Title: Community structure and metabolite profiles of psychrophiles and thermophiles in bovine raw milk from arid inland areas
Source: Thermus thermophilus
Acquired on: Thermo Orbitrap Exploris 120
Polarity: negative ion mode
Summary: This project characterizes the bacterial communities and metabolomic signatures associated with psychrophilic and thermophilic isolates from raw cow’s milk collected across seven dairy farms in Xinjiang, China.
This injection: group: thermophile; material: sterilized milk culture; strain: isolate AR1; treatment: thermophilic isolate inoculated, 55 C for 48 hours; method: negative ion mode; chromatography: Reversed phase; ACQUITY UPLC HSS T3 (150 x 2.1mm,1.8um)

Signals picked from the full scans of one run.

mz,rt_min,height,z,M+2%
114.986,3.88,1.4e4,-,-
182.010,3.88,4.7e4,1,-
355.111,3.88,2.1e4,-,-
259.979,3.88,1.9e4,-,-
159.045,3.88,1.6e4,-,-
319.134,3.89,2.0e4,-,-
211.099,3.89,2.5e4,-,-
166.051,3.89,1.8e4,-,-
478.930,3.89,1.6e4,-,-
169.087,3.90,1.6e4,-,-
450.995,3.90,4.1e4,1,-
275.054,3.90,1.7e4,-,-
341.074,3.91,1.1e5,1,9
567.210,3.91,4.8e4,1,-
194.915,3.91,2.7e4,-,-
521.204,3.91,1.3e4,-,-
229.015,3.92,6.6e4,1,-
135.971,3.92,2.3e4,-,-
130.088,3.92,5.3e4,-,-
221.082,3.92,4.9e4,-,-
311.198,3.94,3.7e4,1,-
367.104,3.94,3.6e4,-,-
117.929,3.95,1.4e5,-,-
101.025,3.95,8.0e4,-,-
470.136,3.95,1.8e4,-,-
303.074,3.95,1.4e4,-,-
228.161,3.96,4.1e4,-,-
195.914,3.96,1.3e4,-,-
243.161,3.96,4.6e4,-,-
223.098,3.96,1.3e4,-,-
313.214,3.97,1.7e4,-,-
101.025,3.97,8.6e4,-,-
149.025,3.97,1.6e4,-,-
455.150,3.98,8.4e4,1,-
194.894,3.98,2.2e4,-,-
418.220,3.98,2.0e4,-,-
597.221,3.98,5.3e4,1,-
551.215,3.98,3.0e4,-,-
130.088,3.99,6.4e4,-,-
357.240,4.00,1.6e5,1,-
